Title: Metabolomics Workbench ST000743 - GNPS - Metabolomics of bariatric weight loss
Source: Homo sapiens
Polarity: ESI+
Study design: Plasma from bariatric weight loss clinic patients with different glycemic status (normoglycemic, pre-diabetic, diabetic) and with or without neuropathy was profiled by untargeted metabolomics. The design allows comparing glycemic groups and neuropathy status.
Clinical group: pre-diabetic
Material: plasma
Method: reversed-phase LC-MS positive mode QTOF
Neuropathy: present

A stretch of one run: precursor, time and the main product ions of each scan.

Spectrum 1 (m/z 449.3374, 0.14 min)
59.0623 [43%]
171.1506 [3%]
282.9615 [3%]
344.8941 [3%]
389.0311 [3%]
389.1634 [3%]
404.9534 [2%]
432.3156 [2%]
449.3372 [100%]

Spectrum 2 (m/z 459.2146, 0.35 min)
180.0746 [5%]
190.0589 [5%]
193.0586 [4%]
207.0855 [100%]
225.0964 [26%]
235.0902 [4%]
431.1951 [62%]

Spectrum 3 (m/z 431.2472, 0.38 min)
112.8963 [5%]
114.8935 [4%]
136.9396 [79%]
207.0914 [11%]
208.0938 [23%]
209.0967 [13%]
234.9174 [100%]
267.1103 [6%]
332.8923 [92%]
378.6765 [5%]
431.2476 [90%]

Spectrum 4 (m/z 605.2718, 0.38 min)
112.8956 [23%]
136.9385 [11%]
202.9666 [7%]
218.9419 [7%]
260.9281 [15%]
268.8296 [8%]
276.9020 [37%]
284.9704 [11%]
292.8750 [16%]
300.9454 [12%]
309.1219 [6%]
316.9189 [6%]
424.9409 [12%]
440.9073 [31%]
448.9815 [6%]
464.9501 [11%]
505.1548 [44%]
506.1577 [7%]
506.7845 [12%]
506.9350 [14%]
507.1529 [100%]
522.9126 [26%]

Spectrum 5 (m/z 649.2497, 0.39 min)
112.8942 [14%]
114.8912 [12%]
136.9391 [12%]
218.9458 [11%]
234.9172 [13%]
270.8303 [8%]
292.8769 [22%]
294.8755 [25%]
299.1385 [17%]
300.9446 [9%]
301.1185 [8%]
308.8472 [7%]
316.9237 [11%]
332.8934 [9%]
429.1703 [11%]
474.8647 [8%]
550.7817 [22%]
550.8809 [12%]
550.9235 [9%]
551.1895 [10%]
631.2354 [8%]
649.2524 [100%]

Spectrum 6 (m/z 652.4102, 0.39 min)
112.8954 [26%]
136.9390 [14%]
234.9167 [13%]
276.9008 [10%]
284.8045 [9%]
292.8745 [100%]
294.8733 [9%]
300.9483 [7%]
308.8519 [16%]
316.9229 [17%]
358.7392 [12%]
398.9268 [7%]
456.7080 [9%]
456.8787 [18%]
472.8527 [44%]
480.9258 [10%]
488.8301 [9%]
496.9040 [10%]
554.6889 [23%]
554.8580 [68%]
570.8406 [11%]
652.4077 [24%]

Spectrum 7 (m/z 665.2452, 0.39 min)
112.8959 [8%]
136.9387 [12%]
218.9408 [8%]
234.9182 [11%]
292.8768 [19%]
294.8738 [12%]
310.8486 [7%]
315.1277 [12%]
316.9203 [13%]
318.9172 [8%]
320.9141 [8%]
332.8936 [10%]
443.1446 [10%]
468.7813 [8%]
529.2121 [10%]
554.8696 [7%]
566.7640 [8%]
566.9320 [13%]
604.9355 [8%]
605.2250 [16%]
647.2377 [18%]
665.2473 [100%]

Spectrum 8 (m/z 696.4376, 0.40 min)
112.8962 [44%]
114.8937 [23%]
136.9398 [43%]
234.9257 [27%]
268.8306 [44%]
270.8287 [49%]
292.8749 [84%]
294.8748 [52%]
308.8509 [32%]
316.9167 [23%]
318.9170 [39%]
344.7637 [28%]
418.7001 [29%]
500.6929 [43%]
516.6660 [41%]
524.7382 [25%]
532.8235 [34%]
538.7292 [23%]
540.7200 [41%]
598.6711 [49%]
598.8746 [29%]
660.1729 [100%]

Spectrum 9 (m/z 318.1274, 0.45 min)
136.9401 [100%]
137.9429 [43%]
138.9379 [9%]
218.9447 [23%]
219.9471 [48%]
220.9395 [8%]
234.9176 [7%]
235.9244 [19%]
236.9178 [6%]
255.1174 [6%]
257.9817 [7%]
283.1985 [8%]
300.1474 [19%]
300.2190 [6%]

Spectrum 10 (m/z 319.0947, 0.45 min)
94.9296 [3%]
136.9400 [17%]
138.9384 [27%]
218.9426 [8%]
220.9417 [14%]
234.9185 [2%]
236.9154 [9%]
258.9785 [1%]
274.9108 [4%]
319.0973 [100%]

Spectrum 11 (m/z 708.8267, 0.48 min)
136.9424 [13%]
160.8957 [13%]
176.8743 [16%]
234.9170 [19%]
294.8778 [18%]
316.9204 [29%]
323.1564 [19%]
332.8892 [37%]
332.9078 [14%]
340.8738 [13%]
425.1372 [100%]
453.1523 [20%]
453.1822 [16%]
512.8734 [56%]
528.8353 [21%]
610.8727 [56%]
610.9156 [20%]
648.6674 [14%]
648.6956 [13%]
649.0048 [14%]
649.1900 [29%]
708.8354 [48%]

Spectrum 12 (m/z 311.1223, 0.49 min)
107.0854 [2%]
112.8943 [5%]
114.8934 [14%]
136.9379 [3%]
153.0485 [1%]
159.0655 [2%]
160.8944 [1%]
176.8768 [2%]
209.1187 [18%]
212.8684 [5%]
228.0346 [2%]
229.1421 [1%]
237.1118 [13%]
251.1261 [5%]
255.1190 [2%]
265.2090 [2%]
266.8464 [3%]
293.1447 [2%]
293.2139 [8%]
294.1780 [2%]
294.2069 [2%]
311.1266 [100%]

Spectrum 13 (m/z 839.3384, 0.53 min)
425.1368 [53%]
453.1675 [100%]
839.3416 [15%]

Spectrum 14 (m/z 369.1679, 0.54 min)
105.0709 [8%]
112.8951 [6%]
114.8969 [3%]
136.9393 [6%]
179.1514 [3%]
271.0504 [10%]
271.1072 [3%]
278.9996 [4%]
279.0072 [2%]
279.0249 [2%]
287.0602 [2%]
287.1115 [5%]
287.1307 [3%]
295.1416 [2%]
308.9583 [4%]
308.9806 [2%]
309.1188 [4%]
325.0112 [3%]
333.2446 [3%]
334.2470 [3%]
351.1298 [4%]
369.1639 [100%]

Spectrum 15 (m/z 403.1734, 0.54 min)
119.0505 [63%]
249.1071 [9%]
263.9877 [4%]
265.1031 [17%]
267.1301 [12%]
283.1151 [56%]
283.1348 [8%]
305.0901 [8%]
305.1404 [13%]
320.9357 [4%]
321.0879 [4%]
321.1131 [6%]
321.1309 [10%]
342.8688 [4%]
358.9241 [4%]
368.2397 [3%]
385.1614 [21%]
385.2692 [11%]
385.9705 [5%]
386.2367 [10%]
387.1786 [17%]
403.1782 [100%]

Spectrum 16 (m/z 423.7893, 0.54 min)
136.9422 [10%]
138.9413 [63%]
221.1634 [13%]
346.0174 [33%]
347.0276 [50%]
353.2366 [100%]
415.2479 [18%]

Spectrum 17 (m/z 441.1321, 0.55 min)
119.0840 [2%]
247.1705 [1%]
277.0703 [1%]
277.0832 [1%]
281.1106 [1%]
283.0476 [2%]
283.1256 [1%]
343.1359 [2%]
343.1537 [1%]
359.0934 [1%]
381.1194 [1%]
423.3089 [1%]
424.3388 [1%]
441.1297 [100%]

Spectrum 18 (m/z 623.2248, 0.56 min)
219.1755 [3%]
220.1754 [1%]
325.0954 [11%]
337.1006 [5%]
338.1028 [1%]
387.1935 [1%]
409.1518 [1%]
425.1305 [3%]
427.1375 [1%]
437.1929 [1%]
453.1728 [2%]
454.1620 [1%]
455.1609 [1%]
525.1880 [1%]
563.0956 [1%]
623.2242 [100%]

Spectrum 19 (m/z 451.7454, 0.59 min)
161.1313 [6%]
254.1936 [22%]
339.2725 [9%]
353.0928 [70%]
355.2789 [26%]
398.3156 [23%]
399.2886 [9%]
405.3327 [28%]
415.9608 [29%]
416.3174 [100%]
433.2940 [10%]
434.2877 [29%]
434.3274 [19%]
435.3133 [88%]

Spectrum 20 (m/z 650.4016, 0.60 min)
119.0852 [3%]
219.1731 [54%]
415.2114 [12%]
453.1629 [6%]
454.1761 [14%]
650.4001 [100%]

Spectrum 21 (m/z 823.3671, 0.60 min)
409.1602 [25%]
437.1940 [100%]
453.1620 [5%]
823.3638 [38%]

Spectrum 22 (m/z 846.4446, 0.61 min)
119.0862 [13%]
135.0808 [4%]
281.1382 [10%]
415.2102 [100%]
432.2368 [53%]
846.4386 [22%]

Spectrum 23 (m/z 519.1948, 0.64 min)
437.1947 [100%]
453.1700 [4%]
519.1918 [18%]

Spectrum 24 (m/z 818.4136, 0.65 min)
119.0855 [10%]
281.1382 [5%]
387.1812 [24%]
404.2075 [14%]
415.2126 [100%]
432.2365 [55%]
818.4141 [43%]

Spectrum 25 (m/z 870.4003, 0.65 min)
453.1681 [21%]
454.1720 [41%]
455.1692 [100%]
456.1718 [77%]

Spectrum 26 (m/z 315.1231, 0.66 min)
105.0356 [15%]
149.0602 [100%]

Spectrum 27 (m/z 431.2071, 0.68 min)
119.0852 [13%]
133.0650 [100%]
135.0788 [6%]
151.0755 [5%]
159.1179 [5%]
177.1253 [6%]
269.1925 [6%]
279.1250 [18%]
280.1256 [6%]
281.1419 [7%]
297.1331 [77%]
297.2251 [5%]
367.2971 [11%]
377.2901 [9%]
395.2960 [51%]
413.3068 [28%]
414.1982 [17%]
415.2119 [34%]

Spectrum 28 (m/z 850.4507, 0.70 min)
119.0863 [13%]
120.0895 [7%]
283.1409 [7%]
415.2121 [30%]
416.2143 [58%]
417.2166 [77%]
418.2216 [59%]
419.2213 [25%]
432.2375 [13%]
433.2428 [27%]
434.2462 [40%]
435.1643 [13%]
435.2458 [37%]
436.1741 [8%]
436.2520 [20%]
437.1951 [44%]
438.1966 [8%]
453.1699 [10%]
454.1658 [6%]
850.4541 [100%]

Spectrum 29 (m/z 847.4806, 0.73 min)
119.0862 [14%]
281.1385 [8%]
415.2114 [100%]
416.2159 [100%]
432.2384 [46%]
433.2424 [46%]

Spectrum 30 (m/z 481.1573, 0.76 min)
153.0719 [1%]
287.1523 [2%]
339.2493 [1%]
347.1339 [1%]
350.2467 [1%]
385.3139 [1%]
401.2664 [1%]
410.3202 [2%]
418.3393 [1%]
421.2192 [13%]
428.3224 [3%]
445.3261 [1%]
445.3452 [1%]
446.3337 [5%]
463.1769 [1%]
463.2067 [1%]
463.3394 [1%]
464.1682 [1%]
464.2393 [1%]
464.3475 [4%]
479.6530 [1%]
481.1634 [100%]

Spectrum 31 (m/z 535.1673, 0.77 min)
437.1917 [9%]
453.1682 [100%]
475.1478 [11%]
535.1688 [26%]

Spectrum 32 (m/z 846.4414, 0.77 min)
119.0861 [9%]
281.1389 [7%]
415.2116 [100%]
432.2384 [34%]
846.4428 [17%]

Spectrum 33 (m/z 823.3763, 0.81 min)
409.1705 [36%]
437.1938 [100%]
453.1692 [7%]
455.1675 [10%]
823.3785 [64%]

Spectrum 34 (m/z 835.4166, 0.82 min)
421.2193 [100%]
437.1921 [36%]
835.4190 [66%]

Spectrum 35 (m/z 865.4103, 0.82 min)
437.1934 [18%]
451.1552 [34%]
451.2107 [100%]
453.1658 [69%]
865.4043 [55%]

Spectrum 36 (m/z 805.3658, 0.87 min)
391.1752 [11%]
437.1934 [100%]
805.3671 [41%]

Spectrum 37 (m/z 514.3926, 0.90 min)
83.0881 [1%]
89.0608 [3%]
100.1131 [18%]
119.0876 [6%]
133.0860 [5%]
135.0802 [3%]
177.1105 [2%]
215.2049 [2%]
221.1369 [2%]
259.2281 [2%]
303.2651 [1%]
371.2283 [7%]
413.1933 [4%]
415.2103 [18%]
454.1620 [6%]
455.2309 [2%]
456.2903 [4%]
461.3626 [2%]
479.3711 [3%]
497.2596 [2%]
497.3725 [30%]
514.3945 [100%]

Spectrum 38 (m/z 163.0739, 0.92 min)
51.0317 [4%]
77.0398 [56%]
105.0346 [100%]
163.0761 [80%]

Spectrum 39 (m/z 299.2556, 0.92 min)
55.0583 [5%]
81.0713 [6%]
95.0873 [7%]
97.1017 [9%]
98.9773 [7%]
109.1028 [8%]
130.9370 [12%]
145.1000 [5%]
147.1149 [6%]
149.1303 [6%]
163.1494 [5%]
187.0024 [26%]
239.1301 [10%]
243.0680 [11%]
245.2258 [13%]
263.2347 [9%]
263.2475 [6%]
267.2069 [9%]
281.1559 [9%]
281.2481 [100%]
282.1728 [10%]
299.2566 [44%]

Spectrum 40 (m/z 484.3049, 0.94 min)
88.1133 [36%]
273.2575 [3%]
333.2808 [2%]
371.3260 [3%]
389.3433 [9%]
395.3358 [2%]
403.3549 [26%]
413.3427 [28%]
431.3517 [55%]
449.3610 [47%]
467.3722 [51%]
484.3068 [100%]

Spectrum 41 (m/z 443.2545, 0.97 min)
59.0624 [27%]
119.0838 [3%]
147.1165 [2%]
389.3426 [16%]
407.3539 [6%]
425.3566 [4%]
443.2523 [100%]

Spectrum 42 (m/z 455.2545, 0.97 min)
59.0625 [24%]
437.3340 [1%]
438.3300 [1%]
455.2528 [100%]

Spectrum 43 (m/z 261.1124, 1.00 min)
83.0476 [3%]
93.0686 [3%]
98.9765 [32%]
99.9790 [17%]
111.0452 [2%]
133.0646 [20%]
133.1029 [3%]
140.0029 [7%]
158.9924 [7%]
159.0081 [4%]
159.0322 [12%]
159.9964 [11%]
160.0332 [4%]
160.0483 [6%]
197.1938 [1%]
201.0196 [1%]
201.0646 [10%]
203.1434 [3%]
243.1157 [1%]
244.2034 [4%]
261.1134 [100%]

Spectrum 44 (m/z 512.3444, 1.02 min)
184.0711 [4%]
185.0961 [2%]
283.1758 [7%]
327.1928 [4%]
345.2833 [2%]
363.2856 [7%]
391.2768 [6%]
391.2954 [2%]
396.1040 [3%]
409.2768 [3%]
409.2965 [6%]
441.3391 [2%]
441.3670 [4%]
441.3855 [2%]
452.1810 [2%]
459.3744 [12%]
468.3614 [50%]
477.3861 [14%]
494.3893 [5%]
495.2299 [2%]
495.3931 [14%]
512.3499 [100%]

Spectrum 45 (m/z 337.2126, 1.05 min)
59.0628 [61%]
119.0862 [3%]
133.0650 [9%]
159.1165 [3%]
187.1081 [4%]
337.2130 [100%]

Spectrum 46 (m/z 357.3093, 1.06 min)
59.0630 [61%]
88.1119 [7%]
107.0885 [3%]
119.0846 [4%]
131.0824 [3%]
145.1098 [4%]
171.1127 [3%]
189.1687 [3%]
227.0397 [5%]
227.0551 [4%]
228.0466 [5%]
228.0629 [5%]
245.1598 [6%]
256.9773 [9%]
284.0991 [3%]
284.1172 [17%]
297.2197 [3%]
339.2845 [10%]
340.1747 [28%]
340.2774 [3%]
357.3103 [100%]

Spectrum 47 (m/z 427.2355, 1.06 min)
59.0623 [18%]
119.0880 [3%]
160.1178 [1%]
161.1195 [2%]
335.1871 [1%]
391.3047 [3%]
395.2023 [2%]
409.2232 [1%]
410.2932 [1%]
427.2381 [100%]

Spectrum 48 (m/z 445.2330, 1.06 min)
59.0617 [17%]
119.0872 [2%]
120.0846 [1%]
133.0955 [1%]
153.1366 [1%]
186.1160 [2%]
207.0919 [3%]
265.1465 [2%]
294.1399 [1%]
364.3293 [4%]
382.3367 [2%]
385.1740 [1%]
400.2270 [2%]
409.3117 [4%]
410.3375 [5%]
410.3532 [1%]
427.3012 [1%]
427.3239 [4%]
428.2162 [9%]
428.3416 [4%]
428.3560 [4%]
445.2358 [100%]

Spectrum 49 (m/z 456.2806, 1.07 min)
59.0624 [84%]
88.1131 [47%]
119.0850 [29%]
156.1378 [83%]
173.1305 [15%]
217.1941 [17%]
235.2026 [27%]
251.1996 [25%]
253.2155 [25%]
261.1096 [13%]
263.1295 [32%]
279.2319 [15%]
303.2290 [17%]
357.3124 [15%]
375.3303 [17%]
385.3144 [40%]
397.2170 [15%]
403.3192 [77%]
421.3264 [100%]
439.2484 [37%]
439.3425 [62%]
439.3604 [15%]

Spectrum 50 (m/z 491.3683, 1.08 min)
59.0618 [3%]
215.1875 [2%]
243.2090 [2%]
271.2352 [2%]
357.2771 [3%]
359.2560 [3%]
377.2660 [4%]
385.3527 [4%]
403.2841 [3%]
403.3521 [5%]
403.3723 [3%]
413.3314 [3%]
427.3371 [3%]
427.3625 [3%]
431.1986 [2%]
431.2586 [6%]
432.2209 [7%]
437.3391 [8%]
455.3497 [8%]
455.3664 [2%]
473.3627 [26%]
491.3668 [100%]

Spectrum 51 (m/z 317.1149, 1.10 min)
246.2259 [4%]
254.2546 [3%]
256.9639 [5%]
264.2408 [5%]
281.2460 [5%]
282.2505 [28%]
299.2557 [3%]
300.2627 [15%]
317.1165 [100%]

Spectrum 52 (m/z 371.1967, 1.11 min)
59.0630 [87%]
119.0865 [4%]
268.2639 [8%]
311.2337 [7%]
336.2727 [4%]
371.1987 [100%]

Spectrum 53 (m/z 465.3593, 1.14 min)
119.0907 [5%]
133.0624 [5%]
135.1187 [4%]
233.1092 [5%]
237.1770 [5%]
279.2271 [5%]
301.1490 [5%]
327.2317 [8%]
337.1839 [11%]
387.3250 [15%]
401.3470 [12%]
405.1708 [81%]
405.3574 [4%]
411.3291 [4%]
429.3306 [25%]
429.3501 [5%]
430.3266 [4%]
430.3515 [6%]
447.3343 [21%]
447.3584 [22%]
448.3491 [12%]
465.3569 [100%]

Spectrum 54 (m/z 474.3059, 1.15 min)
59.0628 [73%]
60.0655 [8%]
119.0849 [16%]
257.1713 [8%]
261.1108 [9%]
263.1258 [5%]
305.2464 [5%]
323.2520 [6%]
341.2692 [6%]
377.3309 [8%]
415.2162 [15%]
439.2475 [12%]
439.3124 [5%]
457.2748 [100%]
457.3761 [6%]

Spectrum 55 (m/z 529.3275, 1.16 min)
59.0629 [4%]
133.0860 [2%]
177.1134 [2%]
221.1384 [1%]
280.2317 [1%]
350.3145 [3%]
352.2501 [2%]
364.3066 [1%]
394.3871 [1%]
416.3506 [1%]
430.3779 [2%]
434.3752 [1%]
440.3555 [2%]
458.3586 [1%]
458.3813 [3%]
469.2433 [1%]
476.3784 [5%]
476.3992 [3%]
494.3939 [17%]
511.3141 [2%]
512.3998 [21%]
529.3353 [100%]

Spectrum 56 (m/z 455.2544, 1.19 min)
59.0631 [38%]
119.0845 [4%]
377.3413 [3%]
395.3548 [4%]
401.3389 [5%]
419.3476 [3%]
437.3323 [2%]
437.3633 [3%]
455.2542 [100%]

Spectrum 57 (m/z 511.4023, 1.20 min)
59.0637 [9%]
97.0766 [5%]
341.2593 [6%]
341.2827 [4%]
349.3068 [4%]
398.2176 [4%]
405.3712 [9%]
415.3550 [9%]
429.2541 [6%]
433.3658 [8%]
440.3707 [8%]
451.2621 [4%]
457.3447 [3%]
457.3651 [9%]
458.3735 [42%]
475.3624 [14%]
475.3871 [5%]
476.3799 [56%]
493.3880 [25%]
494.2305 [4%]
494.3910 [45%]
511.4069 [100%]

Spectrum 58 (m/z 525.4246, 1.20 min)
59.0628 [22%]
71.0625 [3%]
111.0910 [7%]
129.0975 [3%]
337.2060 [3%]
377.1028 [2%]
405.2281 [2%]
447.3459 [3%]
451.1482 [3%]
452.1440 [4%]
465.1808 [2%]
465.2325 [3%]
465.2828 [5%]
472.3268 [3%]
472.3559 [3%]
489.4061 [3%]
490.3558 [3%]
507.3720 [7%]
507.4244 [3%]
508.3707 [4%]
520.3423 [2%]
525.4265 [100%]

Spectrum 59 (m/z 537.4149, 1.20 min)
105.0726 [4%]
340.2530 [4%]
341.2487 [5%]
387.2965 [6%]
389.3526 [10%]
394.0903 [11%]
403.3571 [6%]
406.3045 [6%]
435.1145 [4%]
450.1454 [4%]
465.3700 [11%]
479.2121 [7%]
483.3864 [7%]
484.3854 [4%]
501.3923 [30%]
502.3976 [33%]
519.4005 [60%]
520.2280 [12%]
520.2473 [20%]
520.3994 [12%]
520.4178 [8%]
537.4138 [100%]

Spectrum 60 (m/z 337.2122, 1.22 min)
59.0631 [100%]
133.0634 [4%]
279.0896 [6%]
337.2137 [80%]
